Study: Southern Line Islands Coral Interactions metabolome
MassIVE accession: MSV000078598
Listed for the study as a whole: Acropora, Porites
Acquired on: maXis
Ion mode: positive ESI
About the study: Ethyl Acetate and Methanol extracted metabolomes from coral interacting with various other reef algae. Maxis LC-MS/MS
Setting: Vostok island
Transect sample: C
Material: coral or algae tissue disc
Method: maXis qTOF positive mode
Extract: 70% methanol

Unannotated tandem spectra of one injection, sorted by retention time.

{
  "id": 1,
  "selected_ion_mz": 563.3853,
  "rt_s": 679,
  "ms2": [[158.963,30],[226.950,100],[282.318,12],[284.292,14],[560.430,12],[560.466,16],[561.362,15],[561.379,20],[561.399,13],[563.378,56]]
}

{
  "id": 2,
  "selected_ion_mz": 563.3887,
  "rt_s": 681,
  "ms2": [[109.104,11],[158.964,29],[226.952,100],[254.283,14],[282.316,19],[284.292,23],[560.508,16],[561.373,21],[561.449,16],[561.516,10]]
}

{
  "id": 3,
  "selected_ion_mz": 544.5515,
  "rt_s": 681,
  "ms2": [[135.005,74],[169.042,57],[193.078,70],[243.942,59],[333.268,70],[417.358,91],[433.404,67],[507.825,62],[541.494,100],[542.495,66]]
}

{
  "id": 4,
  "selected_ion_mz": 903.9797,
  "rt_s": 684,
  "ms2": [[226.952,12],[410.434,100],[411.438,21],[412.440,9],[430.915,10],[494.561,17],[495.568,5],[498.896,6],[508.581,5],[566.902,6]]
}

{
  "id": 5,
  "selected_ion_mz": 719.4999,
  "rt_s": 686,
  "ms2": [[226.952,100],[243.941,41],[251.138,52],[362.929,52],[381.062,45],[495.564,45],[517.981,43],[716.538,72],[717.524,40],[717.562,68]]
}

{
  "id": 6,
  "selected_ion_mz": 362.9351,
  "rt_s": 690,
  "ms2": [[158.965,67],[191.067,39],[226.954,81],[233.114,24],[249.174,25],[293.132,20],[345.202,20],[361.161,26],[361.235,62],[361.272,100]]
}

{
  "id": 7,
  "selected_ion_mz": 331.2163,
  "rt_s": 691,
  "ms2": [[103.959,100],[192.070,64],[197.881,86],[230.173,92],[253.095,53],[271.137,58],[291.157,64],[311.106,53],[316.193,94],[329.200,89]]
}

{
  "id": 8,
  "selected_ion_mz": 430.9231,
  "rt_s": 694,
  "ms2": [[158.966,100],[163.150,19],[170.125,16],[179.071,19],[226.952,25],[227.036,19],[235.135,15],[343.229,17],[363.255,22],[429.257,23]]
}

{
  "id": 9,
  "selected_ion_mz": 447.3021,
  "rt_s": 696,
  "ms2": [[158.967,44],[179.178,45],[188.987,45],[226.953,41],[250.116,52],[363.004,45],[377.289,49],[445.283,97],[445.327,100],[445.364,97]]
}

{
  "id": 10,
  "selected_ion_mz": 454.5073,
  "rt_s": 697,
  "ms2": [[198.222,24],[226.249,100],[227.255,31],[230.245,33],[254.285,85],[258.275,23],[259.275,38],[348.236,22],[436.491,35],[437.497,36]]
}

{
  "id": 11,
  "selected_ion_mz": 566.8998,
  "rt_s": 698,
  "ms2": [[158.965,40],[226.952,100],[269.297,11],[273.082,11],[282.314,28],[283.312,11],[284.297,21],[521.595,11],[563.380,19],[564.613,10]]
}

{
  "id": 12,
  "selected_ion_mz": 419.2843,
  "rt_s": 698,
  "ms2": [[116.051,39],[163.114,37],[193.083,41],[197.128,39],[293.141,42],[306.164,40],[359.184,44],[371.245,44],[417.249,100],[417.291,75]]
}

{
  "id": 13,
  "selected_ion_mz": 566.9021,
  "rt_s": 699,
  "ms2": [[158.965,42],[226.952,100],[254.285,9],[268.303,11],[282.314,10],[284.292,25],[563.379,18],[564.385,31],[565.383,16],[565.393,10]]
}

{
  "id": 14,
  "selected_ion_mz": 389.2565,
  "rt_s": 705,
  "ms2": [[139.059,8],[148.128,7],[149.029,8],[191.186,8],[304.164,7],[331.210,8],[332.196,8],[356.186,7],[387.233,15],[389.252,100]]
}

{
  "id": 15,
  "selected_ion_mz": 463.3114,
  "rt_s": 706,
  "ms2": [[123.042,91],[163.082,43],[181.086,53],[205.083,50],[251.173,42],[403.314,41],[445.308,41],[461.263,100],[461.329,78],[461.345,96]]
}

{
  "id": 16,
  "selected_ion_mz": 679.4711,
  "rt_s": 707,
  "ms2": [[226.954,50],[362.927,45],[511.740,36],[551.332,81],[552.336,38],[575.501,42],[607.387,100],[608.396,62],[663.451,89],[677.445,91]]
}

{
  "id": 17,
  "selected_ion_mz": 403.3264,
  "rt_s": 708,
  "ms2": [[187.151,66],[214.117,60],[241.093,61],[261.145,67],[262.114,63],[334.226,67],[347.199,100],[347.928,79],[348.192,61],[387.299,94]]
}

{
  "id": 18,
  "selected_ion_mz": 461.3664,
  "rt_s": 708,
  "ms2": [[125.108,68],[153.054,59],[207.096,93],[251.129,64],[296.320,60],[307.147,67],[347.193,62],[373.304,57],[459.337,100],[459.405,69]]
}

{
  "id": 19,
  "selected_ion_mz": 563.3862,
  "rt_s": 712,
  "ms2": [[158.964,35],[226.950,100],[282.313,27],[284.293,20],[454.498,11],[520.585,12],[561.352,20],[561.366,13],[561.420,14],[561.513,13]]
}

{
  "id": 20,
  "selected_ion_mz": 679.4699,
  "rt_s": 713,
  "ms2": [[283.116,17],[341.016,18],[411.113,23],[429.084,21],[551.329,37],[607.392,34],[663.459,33],[676.445,24],[677.445,26],[679.464,100]]
}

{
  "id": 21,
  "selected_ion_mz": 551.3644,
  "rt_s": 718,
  "ms2": [[254.287,60],[256.265,65],[269.301,75],[282.317,65],[285.293,66],[464.518,58],[465.530,56],[492.550,100],[493.562,57],[548.357,67]]
}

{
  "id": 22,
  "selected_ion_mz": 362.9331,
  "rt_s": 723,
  "ms2": [[158.966,81],[193.083,46],[226.952,52],[305.167,31],[317.304,23],[322.141,24],[360.155,23],[361.164,33],[361.230,69],[361.273,100]]
}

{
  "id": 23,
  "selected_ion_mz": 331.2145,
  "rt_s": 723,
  "ms2": [[150.091,17],[184.119,20],[204.140,17],[219.097,16],[263.082,17],[265.114,26],[273.162,19],[307.350,20],[329.191,14],[331.210,100]]
}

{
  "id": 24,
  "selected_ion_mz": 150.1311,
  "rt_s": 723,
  "ms2": [[94.064,44],[118.056,37],[119.060,37],[120.081,100],[121.092,34],[133.077,60],[134.094,65],[135.106,73],[136.107,37],[148.118,31]]
}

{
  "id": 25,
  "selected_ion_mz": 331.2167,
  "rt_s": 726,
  "ms2": [[137.062,42],[189.100,43],[205.136,53],[219.059,46],[224.868,65],[261.178,60],[271.162,60],[275.162,49],[318.682,44],[329.197,100]]
}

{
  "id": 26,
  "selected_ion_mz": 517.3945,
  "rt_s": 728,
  "ms2": [[158.968,48],[225.071,33],[226.955,100],[319.228,42],[446.362,36],[459.417,37],[515.265,40],[515.363,39],[515.434,64],[515.476,35]]
}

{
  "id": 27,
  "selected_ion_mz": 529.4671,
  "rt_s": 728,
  "ms2": [[144.981,49],[158.964,45],[393.253,44],[418.291,45],[443.349,61],[471.396,48],[471.515,50],[526.606,100],[527.396,46],[527.447,72]]
}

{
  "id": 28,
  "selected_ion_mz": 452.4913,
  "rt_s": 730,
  "ms2": [[172.120,40],[198.222,41],[226.253,47],[228.230,100],[230.248,50],[256.262,41],[258.279,48],[335.187,54],[348.259,40],[436.487,50]]
}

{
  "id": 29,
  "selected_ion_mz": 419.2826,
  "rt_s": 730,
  "ms2": [[95.091,19],[207.096,31],[207.134,21],[293.136,26],[307.127,20],[361.233,23],[417.263,28],[417.293,32],[417.377,19],[419.278,100]]
}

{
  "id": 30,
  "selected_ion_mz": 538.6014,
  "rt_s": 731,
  "ms2": [[188.156,32],[256.263,90],[282.312,89],[286.312,98],[288.046,32],[496.259,34],[520.578,35],[521.585,36],[535.341,34],[536.577,100]]
}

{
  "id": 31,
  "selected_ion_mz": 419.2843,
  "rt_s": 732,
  "ms2": [[122.103,30],[158.964,56],[177.098,36],[205.087,30],[291.156,30],[349.185,31],[362.277,29],[375.329,29],[406.392,28],[417.293,100]]
}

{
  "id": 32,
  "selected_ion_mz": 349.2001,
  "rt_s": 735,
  "ms2": [[123.046,96],[124.081,88],[217.048,84],[236.997,92],[237.098,100],[291.172,88],[301.173,96],[305.242,100],[347.173,96],[347.208,84]]
}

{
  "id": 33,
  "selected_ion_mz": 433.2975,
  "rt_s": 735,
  "ms2": [[90.979,23],[158.962,100],[219.130,24],[223.094,24],[226.949,25],[369.207,24],[375.154,26],[430.313,25],[431.264,79],[431.352,49]]
}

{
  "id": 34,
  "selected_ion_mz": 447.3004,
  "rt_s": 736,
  "ms2": [[111.082,34],[158.962,50],[178.983,47],[219.099,32],[333.284,51],[445.243,35],[445.248,49],[445.279,95],[445.325,100],[445.360,91]]
}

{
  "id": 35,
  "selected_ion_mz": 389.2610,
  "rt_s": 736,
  "ms2": [[123.046,52],[166.151,50],[197.061,49],[205.082,52],[213.117,55],[275.126,50],[320.175,53],[331.197,100],[387.172,61],[387.244,84]]
}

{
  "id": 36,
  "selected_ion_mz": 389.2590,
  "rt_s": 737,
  "ms2": [[123.120,42],[130.111,50],[133.109,44],[194.111,43],[241.839,52],[299.134,43],[317.209,47],[375.747,53],[387.191,93],[387.239,100]]
}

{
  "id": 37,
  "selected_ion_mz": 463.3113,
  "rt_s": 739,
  "ms2": [[158.963,63],[246.245,41],[265.146,41],[347.197,41],[373.364,48],[389.246,47],[448.314,45],[461.257,100],[461.265,66],[461.357,44]]
}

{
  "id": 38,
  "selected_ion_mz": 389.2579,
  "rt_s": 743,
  "ms2": [[139.076,33],[163.059,44],[175.076,55],[206.093,36],[303.147,34],[333.275,54],[358.217,34],[387.177,55],[387.218,59],[387.242,100]]
}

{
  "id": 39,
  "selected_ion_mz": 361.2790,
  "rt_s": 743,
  "ms2": [[125.069,33],[143.047,33],[158.965,100],[179.104,35],[209.098,34],[225.068,35],[233.084,39],[273.186,34],[295.150,33],[315.114,36]]
}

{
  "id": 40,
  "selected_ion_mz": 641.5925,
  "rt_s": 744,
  "ms2": [[193.098,44],[226.954,57],[242.927,42],[249.099,42],[331.315,49],[355.206,42],[607.863,51],[639.519,47],[639.567,100],[639.623,59]]
}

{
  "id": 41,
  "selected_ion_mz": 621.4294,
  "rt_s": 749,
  "ms2": [[111.120,44],[216.924,72],[226.956,37],[237.115,40],[251.127,39],[322.217,39],[520.583,39],[601.408,41],[619.393,100],[619.473,43]]
}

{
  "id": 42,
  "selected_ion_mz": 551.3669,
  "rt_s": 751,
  "ms2": [[254.285,78],[273.972,53],[282.319,90],[323.192,52],[469.171,60],[492.547,69],[493.557,100],[499.278,57],[506.573,56],[548.362,56]]
}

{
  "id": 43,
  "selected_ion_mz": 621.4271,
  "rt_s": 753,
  "ms2": [[135.116,37],[138.063,40],[158.966,37],[226.947,100],[226.974,43],[289.113,38],[337.099,35],[399.286,36],[520.583,60],[619.404,98]]
}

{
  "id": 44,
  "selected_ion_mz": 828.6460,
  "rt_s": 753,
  "ms2": [[226.954,71],[309.266,62],[352.893,70],[462.329,61],[488.875,69],[516.474,60],[522.596,100],[579.379,62],[825.569,62],[825.619,92]]
}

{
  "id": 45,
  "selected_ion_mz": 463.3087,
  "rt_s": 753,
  "ms2": [[171.046,58],[195.102,80],[264.126,56],[403.305,68],[425.178,57],[425.256,56],[461.276,85],[461.291,100],[461.331,60],[461.361,69]]
}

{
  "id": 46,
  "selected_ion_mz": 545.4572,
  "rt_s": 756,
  "ms2": [[226.953,41],[321.238,34],[457.434,38],[489.332,28],[542.347,30],[542.557,30],[543.373,31],[543.423,58],[543.511,36],[545.450,100]]
}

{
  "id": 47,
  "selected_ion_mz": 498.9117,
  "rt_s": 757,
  "ms2": [[158.964,100],[191.078,11],[226.951,43],[254.285,30],[361.263,12],[433.341,11],[495.567,25],[496.337,11],[496.549,47],[497.261,13]]
}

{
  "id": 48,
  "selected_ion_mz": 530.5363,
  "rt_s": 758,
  "ms2": [[96.002,64],[235.136,68],[261.185,59],[332.181,100],[347.254,71],[349.163,86],[443.341,79],[515.444,60],[527.336,63],[528.448,91]]
}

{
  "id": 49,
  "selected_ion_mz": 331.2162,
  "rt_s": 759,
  "ms2": [[101.035,100],[139.113,67],[147.112,78],[185.123,65],[204.040,65],[229.099,68],[262.215,65],[273.169,62],[275.163,62],[329.152,83]]
}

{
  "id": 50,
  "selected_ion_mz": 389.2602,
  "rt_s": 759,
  "ms2": [[116.143,55],[163.036,52],[223.146,71],[237.149,47],[255.160,47],[303.133,45],[331.208,49],[333.201,60],[335.184,45],[387.234,100]]
}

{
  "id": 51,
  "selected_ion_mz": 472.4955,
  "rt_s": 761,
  "ms2": [[116.055,57],[172.116,100],[173.115,53],[226.953,35],[277.118,37],[357.235,41],[362.278,44],[372.978,35],[469.319,34],[470.441,34]]
}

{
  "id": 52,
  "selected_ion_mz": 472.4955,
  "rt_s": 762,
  "ms2": [[116.053,59],[172.113,100],[209.080,48],[249.142,43],[269.131,45],[405.231,76],[407.268,43],[415.238,46],[469.521,51],[469.763,44]]
}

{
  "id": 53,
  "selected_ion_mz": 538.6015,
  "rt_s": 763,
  "ms2": [[254.286,68],[256.264,62],[282.319,100],[284.290,98],[285.301,29],[286.309,62],[287.318,31],[317.151,25],[536.575,58],[536.623,76]]
}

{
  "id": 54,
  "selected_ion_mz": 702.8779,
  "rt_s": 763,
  "ms2": [[158.963,14],[226.953,100],[294.937,31],[335.199,13],[362.927,50],[430.916,20],[498.901,10],[699.629,16],[699.974,13],[700.631,14]]
}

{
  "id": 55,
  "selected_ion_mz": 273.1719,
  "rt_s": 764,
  "ms2": [[107.087,40],[121.099,39],[176.136,39],[184.112,35],[185.120,35],[198.140,38],[200.105,48],[211.124,35],[213.150,45],[273.169,100]]
}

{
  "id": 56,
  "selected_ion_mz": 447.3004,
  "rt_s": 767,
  "ms2": [[188.985,64],[235.132,69],[251.132,69],[287.153,70],[387.328,50],[431.245,52],[445.258,71],[445.300,53],[445.346,85],[445.361,100]]
}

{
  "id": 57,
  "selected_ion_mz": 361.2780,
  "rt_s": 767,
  "ms2": [[90.976,27],[158.964,100],[161.015,21],[193.117,28],[201.069,24],[226.949,22],[287.156,22],[300.185,23],[324.095,22],[359.200,35]]
}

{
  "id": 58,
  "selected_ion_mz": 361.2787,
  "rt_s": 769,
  "ms2": [[95.078,33],[158.965,100],[191.065,30],[192.098,31],[206.084,32],[217.086,33],[233.111,30],[305.202,36],[318.139,34],[345.169,32]]
}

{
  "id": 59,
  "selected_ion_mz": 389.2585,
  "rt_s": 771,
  "ms2": [[113.058,67],[168.838,58],[177.094,58],[181.089,67],[183.130,62],[193.088,67],[231.852,59],[253.143,100],[285.991,67],[387.233,78]]
}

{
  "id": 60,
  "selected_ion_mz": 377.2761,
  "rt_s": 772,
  "ms2": [[134.034,34],[174.016,34],[214.017,34],[261.144,50],[261.939,43],[277.125,46],[303.158,35],[317.206,66],[358.218,43],[375.235,100]]
}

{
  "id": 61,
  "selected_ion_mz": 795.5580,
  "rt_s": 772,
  "ms2": [[130.159,21],[215.174,26],[216.922,21],[266.289,20],[508.544,100],[509.550,60],[510.549,27],[739.736,21],[793.527,29],[793.673,24]]
}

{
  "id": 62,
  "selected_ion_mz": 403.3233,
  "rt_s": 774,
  "ms2": [[121.105,26],[175.039,24],[255.965,32],[277.141,26],[316.236,25],[331.225,24],[333.151,25],[401.265,28],[401.303,50],[403.319,100]]
}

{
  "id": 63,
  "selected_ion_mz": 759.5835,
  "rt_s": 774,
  "ms2": [[226.954,95],[420.884,36],[430.909,42],[522.605,61],[523.601,43],[755.693,43],[756.652,55],[757.649,46],[757.704,67],[759.582,100]]
}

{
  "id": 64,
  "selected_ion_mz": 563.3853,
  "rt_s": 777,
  "ms2": [[158.963,16],[193.083,13],[226.952,100],[254.278,13],[282.310,12],[284.294,13],[515.321,9],[561.324,11],[561.357,18],[561.434,11]]
}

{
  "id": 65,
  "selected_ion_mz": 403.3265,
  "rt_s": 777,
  "ms2": [[106.078,34],[141.130,43],[209.118,39],[299.164,36],[303.154,35],[331.148,38],[331.209,40],[349.121,37],[401.220,100],[401.298,65]]
}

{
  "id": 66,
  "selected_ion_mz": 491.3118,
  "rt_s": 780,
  "ms2": [[147.003,58],[193.056,61],[217.040,54],[219.090,67],[233.114,66],[261.075,65],[408.776,56],[431.253,56],[489.309,100],[489.405,92]]
}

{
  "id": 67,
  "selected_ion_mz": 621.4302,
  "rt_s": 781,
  "ms2": [[114.091,42],[216.921,52],[226.954,100],[256.277,42],[268.303,42],[282.314,72],[321.171,50],[508.546,51],[555.337,45],[619.354,77]]
}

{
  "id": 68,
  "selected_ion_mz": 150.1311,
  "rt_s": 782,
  "ms2": [[94.067,38],[105.050,42],[115.050,35],[117.072,42],[119.062,37],[120.083,70],[133.077,54],[133.872,43],[135.106,100],[136.104,46]]
}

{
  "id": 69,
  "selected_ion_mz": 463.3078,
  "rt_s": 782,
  "ms2": [[128.044,23],[157.027,28],[179.107,25],[192.051,29],[226.949,23],[337.157,28],[461.264,71],[461.300,50],[461.333,25],[463.304,100]]
}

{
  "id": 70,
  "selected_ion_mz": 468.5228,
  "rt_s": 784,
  "ms2": [[172.114,72],[236.047,63],[240.266,77],[244.260,75],[245.107,72],[254.284,54],[258.277,67],[272.288,63],[401.207,55],[466.530,100]]
}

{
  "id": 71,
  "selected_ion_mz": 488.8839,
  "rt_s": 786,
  "ms2": [[123.974,19],[137.100,20],[216.925,52],[226.952,100],[275.127,22],[366.907,22],[487.295,19],[487.331,29],[487.337,38],[487.378,72]]
}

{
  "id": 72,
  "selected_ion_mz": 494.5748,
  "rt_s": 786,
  "ms2": [[158.965,27],[181.087,11],[226.199,10],[226.952,100],[321.257,11],[336.932,13],[362.924,12],[427.236,16],[492.260,17],[492.338,13]]
}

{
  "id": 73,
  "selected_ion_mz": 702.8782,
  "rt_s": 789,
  "ms2": [[158.964,17],[226.952,100],[227.956,5],[294.939,15],[295.938,4],[296.943,4],[298.916,3],[362.925,34],[430.915,12],[431.917,5]]
}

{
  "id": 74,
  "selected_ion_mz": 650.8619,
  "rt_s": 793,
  "ms2": [[106.955,26],[141.111,27],[174.941,37],[175.131,28],[226.954,100],[242.923,86],[288.933,27],[308.892,32],[406.241,32],[620.419,25]]
}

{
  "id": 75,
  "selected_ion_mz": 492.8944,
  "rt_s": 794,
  "ms2": [[158.965,12],[194.067,10],[220.935,16],[274.882,11],[282.909,13],[288.922,100],[294.139,9],[342.883,9],[351.192,9],[489.806,9]]
}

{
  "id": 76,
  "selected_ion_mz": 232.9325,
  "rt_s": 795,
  "ms2": [[49.911,38],[89.906,34],[116.893,34],[140.917,100],[158.892,40],[158.924,60],[176.937,53],[188.023,31],[194.955,42],[207.867,42]]
}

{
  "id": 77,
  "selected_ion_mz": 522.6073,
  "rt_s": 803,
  "ms2": [[165.096,85],[207.102,98],[270.848,75],[309.119,85],[386.775,77],[414.053,87],[417.205,87],[437.334,100],[445.757,92],[494.337,77]]
}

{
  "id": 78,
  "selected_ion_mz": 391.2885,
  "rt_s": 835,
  "ms2": [[140.955,32],[149.018,100],[150.031,27],[248.856,26],[278.889,41],[280.897,23],[307.895,33],[321.876,34],[336.833,32],[364.873,36]]
}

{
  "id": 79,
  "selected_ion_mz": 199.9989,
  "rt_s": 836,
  "ms2": [[117.018,22],[120.954,38],[138.964,100],[140.951,39],[152.083,26],[153.079,26],[156.964,89],[157.963,33],[158.969,31],[174.974,52]]
}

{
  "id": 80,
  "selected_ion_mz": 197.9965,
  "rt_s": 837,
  "ms2": [[87.943,28],[116.936,29],[120.955,100],[138.953,96],[140.958,54],[156.966,64],[158.969,38],[174.978,57],[175.966,30],[195.918,28]]
}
